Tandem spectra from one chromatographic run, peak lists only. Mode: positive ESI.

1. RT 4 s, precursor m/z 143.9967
• 84.9598	100
• 122.0192	95
• 102.9703	17
• 120.0236	11
• 97.0078	8
• 116.9724	6
• 121.9662	5
• 120.9808	4
• 104.0087	3
• 134.0123	3

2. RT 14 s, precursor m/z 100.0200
• 82.0139	100
• 58.9982	71
• 77.0085	46
• 59.9409	45
• 58.9331	15
• 88.0042	12
• 97.0097	8
• 83.0146	8
• 58.9538	8
• 95.0190	8

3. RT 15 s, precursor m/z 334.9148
• 90.9767	100
• 226.9444	28
• 276.9207	8
• 80.9482	5
• 95.9588	4

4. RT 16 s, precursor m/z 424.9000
• 90.9767	100
• 220.9347	70
• 288.9218	37
• 399.4552	2

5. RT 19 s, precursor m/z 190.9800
• 105.9631	100
• 176.9809	28
• 84.9596	23
• 140.0690	23
• 163.0276	19

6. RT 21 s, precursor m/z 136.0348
• 122.0192	100
• 113.0190	49
• 136.0348	31
• 56.9653	25
• 99.0031	15
• 91.0542	13
• 117.9589	12
• 76.9333	11
• 55.9349	5
• 97.0077	5

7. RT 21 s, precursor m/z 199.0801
• 138.0272	100
• 74.0967	92
• 84.9597	54
• 176.9811	50
• 199.0800	31
• 100.0756	30
• 194.9914	10
• 177.9848	7
• 148.8951	6
• 175.9977	6

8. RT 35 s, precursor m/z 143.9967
• 122.0192	100
• 84.9598	91
• 102.9703	15
• 120.0235	12
• 97.0075	7
• 116.9719	5
• 121.9663	5
• 120.9809	4
• 104.0087	3
• 116.0017	3

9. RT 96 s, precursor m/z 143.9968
• 122.0193	100
• 84.9599	96
• 102.9703	11
• 120.0236	9
• 97.0077	6
• 121.9664	5
• 116.9721	4
• 134.0125	4
• 120.9810	4
• 104.0088	3

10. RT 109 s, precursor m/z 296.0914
• 296.0914	100
• 232.9280	23
• 250.9389	14
• 266.0567	4
• 169.8806	4
• 83.0861	3

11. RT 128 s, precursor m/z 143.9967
• 122.0192	100
• 84.9598	91
• 102.9702	12
• 120.0236	9
• 121.9665	7
• 97.0077	7
• 104.0086	3
• 56.9652	3
• 116.9720	3
• 120.9807	3

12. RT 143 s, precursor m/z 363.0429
• 353.0591	100
• 363.0436	44
• 335.0478	32
• 208.0389	20
• 354.0621	15
• 180.0441	9
• 317.0367	8
• 226.0496	8
• 84.9598	6
• 198.0550	2

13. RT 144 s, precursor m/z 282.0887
• 206.0390	100
• 124.0869	63
• 158.0068	46
• 108.0443	30
• 282.0897	26
• 207.0426	15
• 125.0906	13
• 205.0468	10
• 159.0102	8
• 109.0478	7

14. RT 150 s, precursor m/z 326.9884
• 272.0010	100
• 326.9885	88
• 290.0119	79
• 58.9954	57
• 231.9952	36
• 253.9894	10
• 141.0379	8

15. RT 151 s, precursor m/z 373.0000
• 344.9998	100
• 363.0081	14
• 326.9898	14
• 290.0114	5
• 346.0036	4
• 272.0013	4
• 344.2041	3
• 195.9161	3
• 76.0718	3
• 89.0600	2

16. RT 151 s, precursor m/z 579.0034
• 345.0000	100
• 363.0104	19
• 326.9869	16
• 272.0014	14
• 579.0035	13
• 290.0109	7
• 58.9955	4
• 301.0726	4
• 346.0034	4
• 156.0119	3

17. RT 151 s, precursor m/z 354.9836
• 344.9999	100
• 272.0007	16
• 326.9879	14
• 290.0118	11
• 58.9955	9
• 346.0020	7
• 231.9954	5
• 333.0070	2

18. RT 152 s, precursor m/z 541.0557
• 156.0114	100
• 271.0316	47
• 108.0445	20
• 272.0297	3
• 116.0276	3
• 68.0498	3
• 381.1913	3
• 392.1747	3
• 163.8620	2
• 122.0995	2

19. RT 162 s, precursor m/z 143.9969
• 122.0193	100
• 84.9599	88
• 120.0236	16
• 102.9703	12
• 97.0077	10
• 121.9661	6
• 79.0181	5
• 120.9806	4
• 104.0086	3
• 88.0232	3

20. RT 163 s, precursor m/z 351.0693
• 351.0693	100
• 205.0846	97
• 90.9766	6
• 206.0878	3
• 287.1074	3

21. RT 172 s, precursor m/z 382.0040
• 358.9886	100
• 340.9769	18
• 376.9992	16
• 108.0442	7
• 359.9922	6
• 130.0650	5
• 376.9589	3
• 308.9676	2

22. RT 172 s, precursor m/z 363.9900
• 358.9888	100
• 340.9783	19
• 359.9924	8
• 322.9686	5
• 74.9312	2

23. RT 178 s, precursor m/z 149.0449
• 149.0450	100
• 122.0193	47
• 130.9662	45
• 125.9610	37
• 107.9504	37
• 89.9400	36
• 91.0574	25
• 90.9031	16
• 99.0033	10
• 130.0286	10

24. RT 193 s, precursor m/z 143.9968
• 122.0192	100
• 84.9598	75
• 120.0236	14
• 102.9703	11
• 121.9662	7
• 97.0075	7
• 79.0180	6
• 104.0088	4
• 120.9808	3
• 116.0021	3

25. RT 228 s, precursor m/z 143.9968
• 122.0192	100
• 84.9598	72
• 120.0236	14
• 102.9702	11
• 121.9661	9
• 97.0077	8
• 79.0180	7
• 104.0084	4
• 88.0231	4
• 120.9809	3

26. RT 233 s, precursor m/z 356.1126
• 356.1124	100
• 298.0703	61
• 90.9766	20
• 328.0817	10
• 226.0490	8

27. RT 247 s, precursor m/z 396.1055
• 396.1051	100
• 204.0324	19
• 220.0274	12
• 267.9941	10
• 135.9887	6
• 362.6841	5

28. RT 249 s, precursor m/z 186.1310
• 163.1148	100
• 79.0213	52
• 93.0366	42
• 84.9600	40
• 61.0109	30
• 88.0217	28
• 145.1044	27
• 95.0159	27
• 75.0263	11
• 163.0023	10

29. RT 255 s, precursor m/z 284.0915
• 284.0913	100
• 228.1028	2
• 260.9333	1
• 50.6836	1

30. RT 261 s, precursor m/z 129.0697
• 129.0700	100
• 55.9349	8
• 88.9526	6
• 97.0076	5
• 88.9685	3
• 103.0544	2
• 120.0233	2
• 86.0062	1
• 70.9582	1
• 78.9974	1

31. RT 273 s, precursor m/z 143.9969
• 122.0193	100
• 84.9599	69
• 120.0237	11
• 121.9663	11
• 102.9703	11
• 79.0181	8
• 97.0078	6
• 104.0085	3
• 88.0233	3
• 134.0125	2

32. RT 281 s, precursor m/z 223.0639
• 223.0637	100
• 199.9961	17
• 176.9810	13
• 209.0113	12
• 207.0322	11
• 84.9597	7
• 73.0470	7
• 91.0573	6
• 153.9589	2
• 120.8794	2

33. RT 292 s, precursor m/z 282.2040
• 282.2023	100
• 206.9294	27
• 224.9395	13
• 84.9596	9
• 218.9478	8
• 89.0597	8
• 127.1545	7
• 140.8656	7
• 266.1708	6

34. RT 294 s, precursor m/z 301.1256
• 268.0964	100
• 269.0996	56
• 286.1068	33
• 287.1100	19
• 270.1023	4

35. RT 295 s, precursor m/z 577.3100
• 278.1897	100
• 233.1328	21
• 91.0541	12
• 279.1926	7
• 80.9480	5
• 146.8492	3
• 191.0853	3
• 250.2051	3
• 234.1361	3
• 344.1833	3

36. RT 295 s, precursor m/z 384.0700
• 384.0755	100
• 316.0857	32
• 328.0849	20
• 346.0945	15
• 298.0753	8
• 310.0750	8
• 334.0956	4
• 292.0843	3
• 276.0896	2
• 286.1085	2

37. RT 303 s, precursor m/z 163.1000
• 163.0979	100
• 113.9637	51
• 140.0298	39
• 100.0243	36
• 139.9818	28
• 118.0348	20
• 131.9740	18
• 72.9373	14
• 121.0648	11
• 82.0139	10

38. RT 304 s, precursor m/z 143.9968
• 122.0192	100
• 84.9598	70
• 121.9661	12
• 120.0235	11
• 102.9702	11
• 79.0180	9
• 97.0076	7
• 88.0233	6
• 120.9810	4
• 104.0084	3

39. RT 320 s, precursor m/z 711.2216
• 398.0910	100
• 416.1014	25
• 316.0852	11
• 399.0941	6
• 370.0594	5
• 276.0902	5
• 334.0962	3
• 298.0743	3
• 328.0851	2
• 258.0798	2

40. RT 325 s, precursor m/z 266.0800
• 266.0804	100
• 182.0967	73
• 238.0848	16
• 220.9057	12
• 84.9597	11

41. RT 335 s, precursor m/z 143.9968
• 122.0192	100
• 84.9598	72
• 79.0180	22
• 121.9661	19
• 102.9702	10
• 88.0232	9
• 120.0237	7
• 70.0128	5
• 97.0078	5
• 104.0089	4

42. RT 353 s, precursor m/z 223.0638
• 223.0637	100
• 199.9965	17
• 209.0110	15
• 207.0316	12
• 176.9802	12
• 84.9596	12
• 91.0574	6
• 73.0472	5
• 155.9753	5
• 200.9719	4

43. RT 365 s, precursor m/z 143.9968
• 122.0192	100
• 84.9598	93
• 79.0181	61
• 121.9661	31
• 88.0232	23
• 102.9702	14
• 70.0128	11
• 97.0077	7
• 120.0235	6
• 56.9653	6

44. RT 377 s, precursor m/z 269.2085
• 269.2079	100
• 80.9479	16
• 133.9527	5
• 71.0858	4
• 74.0662	4

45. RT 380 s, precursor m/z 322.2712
• 322.2719	100
• 91.0543	65
• 198.1272	31
• 181.1016	8
• 80.9482	7
• 291.0864	6
• 82.9448	6
• 148.8568	6
• 140.8756	5
• 99.0701	5

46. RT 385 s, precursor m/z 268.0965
• 268.0966	100
• 80.9479	14
• 212.1072	14
• 226.2524	6
• 184.1125	4
• 69.0701	4
• 166.8106	3
• 133.1588	3
• 211.0448	3

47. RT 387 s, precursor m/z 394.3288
• 394.3288	100
• 80.9481	12
• 103.0726	3
• 89.0596	3
• 374.1338	3
• 170.8173	3
• 51.9345	3

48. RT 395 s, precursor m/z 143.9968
• 84.9598	100
• 122.0192	77
• 79.0180	68
• 121.9661	60
• 88.0232	29
• 102.9702	15
• 70.0128	12
• 62.9294	8
• 56.9654	6
• 120.0235	6

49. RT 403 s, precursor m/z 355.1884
• 355.1883	100
• 80.9479	12
• 103.0749	11
• 82.9450	9
• 117.0730	6
• 177.8484	6
• 85.0279	5

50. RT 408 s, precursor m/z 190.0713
• 149.0234	100
• 167.0554	97
• 149.0441	30
• 169.0347	24
• 151.0240	6
• 168.0563	6
• 150.0268	6
• 148.0867	6
• 149.0823	3
• 172.0873	3

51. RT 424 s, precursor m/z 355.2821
• 355.2818	100
• 80.9479	13
• 95.0158	8
• 93.0368	6
• 117.0726	5
• 91.0575	4
• 79.0212	4
• 131.0893	4
• 89.9902	3
• 70.8772	3

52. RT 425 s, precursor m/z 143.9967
• 84.9598	100
• 121.9661	94
• 79.0180	93
• 122.0191	45
• 88.0232	39
• 70.0128	21
• 102.9702	16
• 62.9295	13
• 103.9555	12
• 56.9652	10

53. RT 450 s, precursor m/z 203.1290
• 113.9637	100
• 131.9741	34
• 154.9903	9
• 84.9599	6
• 72.9373	6
• 187.0982	2
• 163.0978	2

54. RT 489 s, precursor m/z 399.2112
• 399.2106	100
• 57.0704	64
• 156.1380	6
• 299.1618	4
• 80.9480	4
• 199.0730	4
• 203.0318	4
• 355.1224	3
• 100.0757	3
• 193.9795	3

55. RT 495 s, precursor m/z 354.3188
• 91.0574	100
• 285.0094	55
• 73.0471	50
• 95.0160	38
• 131.0888	30
• 93.0367	30
• 117.0728	27
• 79.0213	24
• 61.0109	22
• 75.0262	20

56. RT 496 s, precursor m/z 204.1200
• 113.9637	100
• 131.9742	43
• 154.9900	13
• 112.9670	8
• 163.0978	7
• 72.9375	5
• 122.0711	4
• 130.9768	4
• 187.0986	2

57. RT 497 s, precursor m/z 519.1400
• 299.0609	100
• 167.0555	47
• 149.0445	24
• 91.0575	24
• 344.9772	19
• 73.0471	16
• 281.0505	14
• 239.0944	14
• 300.0619	14
• 415.0367	10

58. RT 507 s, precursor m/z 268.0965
• 268.0963	100
• 69.0704	13
• 57.0703	11
• 226.2523	11
• 83.0856	10
• 80.9478	8
• 73.0288	6
• 74.8947	5
• 199.0163	5
• 88.1067	5

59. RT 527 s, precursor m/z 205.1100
• 113.9637	100
• 131.9742	41
• 205.1086	13
• 154.9904	11
• 163.0979	8
• 72.9373	7

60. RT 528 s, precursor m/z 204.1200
• 113.9637	100
• 131.9742	43
• 154.9901	12
• 112.9668	8
• 163.0976	7
• 187.0977	7
• 122.0712	6
• 162.1029	5
• 72.9374	4
• 90.9476	2

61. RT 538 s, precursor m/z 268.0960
• 268.0955	100
• 226.2534	16
• 212.1074	12
• 83.0858	12
• 73.0285	10
• 97.1010	8
• 80.9478	7
• 133.8426	7
• 106.0281	7
• 100.9392	6

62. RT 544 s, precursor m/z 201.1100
• 161.0944	100
• 162.0903	84
• 160.0867	81
• 180.8688	62
• 175.1526	57

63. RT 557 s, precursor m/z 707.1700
• 91.0574	100
• 73.0471	49
• 357.0676	45
• 301.0590	35
• 358.0666	31
• 287.0058	26
• 223.0633	25
• 299.0605	23
• 93.0544	14
• 707.1677	12

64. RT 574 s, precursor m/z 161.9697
• 105.0335	100
• 120.0556	64
• 122.0840	49
• 84.9610	47

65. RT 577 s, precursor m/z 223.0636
• 223.0635	100
• 73.0287	27
• 155.9746	25
• 177.9567	24
• 220.1381	20
• 159.0217	19
• 89.0595	17
• 147.0951	17
• 72.8985	16
• 80.9571	16

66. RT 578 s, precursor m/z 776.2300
• 355.0701	100
• 91.0575	95
• 299.0616	84
• 73.0472	68
• 285.0096	59
• 359.0287	55
• 167.0555	38
• 223.0640	33
• 371.1022	27
• 225.0431	24

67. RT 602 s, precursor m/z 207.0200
• 115.9640	100
• 133.9745	29
• 184.0013	16
• 165.9909	8
• 156.9905	5
• 116.9724	4

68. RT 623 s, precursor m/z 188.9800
• 172.0867	100
• 148.0867	84
• 165.9865	63
• 140.9295	41
• 136.0083	34

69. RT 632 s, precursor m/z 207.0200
• 115.9641	100
• 133.9746	33
• 184.0016	19
• 165.9910	9
• 156.9907	5
• 116.9718	3
• 165.1138	3
• 142.9752	2
• 138.9798	2

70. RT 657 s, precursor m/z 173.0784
• 173.0787	100
• 118.9678	18
• 141.9828	3
• 59.0496	3
• 131.1425	3

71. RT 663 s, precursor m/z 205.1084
• 115.9642	100
• 133.9747	27
• 184.0016	13
• 165.9912	7
• 156.9909	4
• 116.9733	3
• 142.9754	2

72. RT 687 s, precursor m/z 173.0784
• 173.0786	100
• 118.9674	15
• 59.0494	4
• 141.9834	4
• 149.9406	2
• 62.9439	2

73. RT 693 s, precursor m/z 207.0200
• 115.9641	100
• 133.9746	28
• 184.0015	17
• 165.9913	9
• 156.9903	6
• 116.9717	3
• 165.1134	2

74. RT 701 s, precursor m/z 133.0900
• 89.0597	100
• 89.0019	84
• 64.9276	46
• 98.0072	36
• 123.9643	33
• 90.0004	17
• 118.9672	12
• 117.9592	11
• 99.0059	11
• 59.9307	5

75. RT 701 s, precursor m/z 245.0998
• 245.0990	100
• 235.8958	22
• 118.9669	11
• 240.8741	10
• 204.0737	7
• 212.8786	7
• 126.8262	6
• 117.9596	6

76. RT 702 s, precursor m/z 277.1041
• 277.1045	100
• 90.9765	27
• 233.1334	10
• 231.2103	8
• 232.2224	8
• 64.0764	6
• 68.0030	6

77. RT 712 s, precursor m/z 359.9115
• 260.8833	100
• 354.8704	33
• 350.7842	27
• 278.8964	11
• 242.8722	10
• 240.8742	9
• 90.9768	9
• 57.9353	7
• 71.9717	6
• 54.9220	6

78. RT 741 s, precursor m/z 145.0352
• 122.0192	100
• 121.9662	62
• 84.9598	15
• 62.9294	10
• 103.9555	6
• 97.0075	5
• 118.9672	4
• 104.0087	3
• 140.0294	3
• 123.0226	3

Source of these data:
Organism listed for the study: Mus musculus
Instrument: Q Exactive
Preparation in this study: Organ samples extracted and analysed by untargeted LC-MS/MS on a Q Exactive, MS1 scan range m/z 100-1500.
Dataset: ABX 3D Mouse Plates 22-28
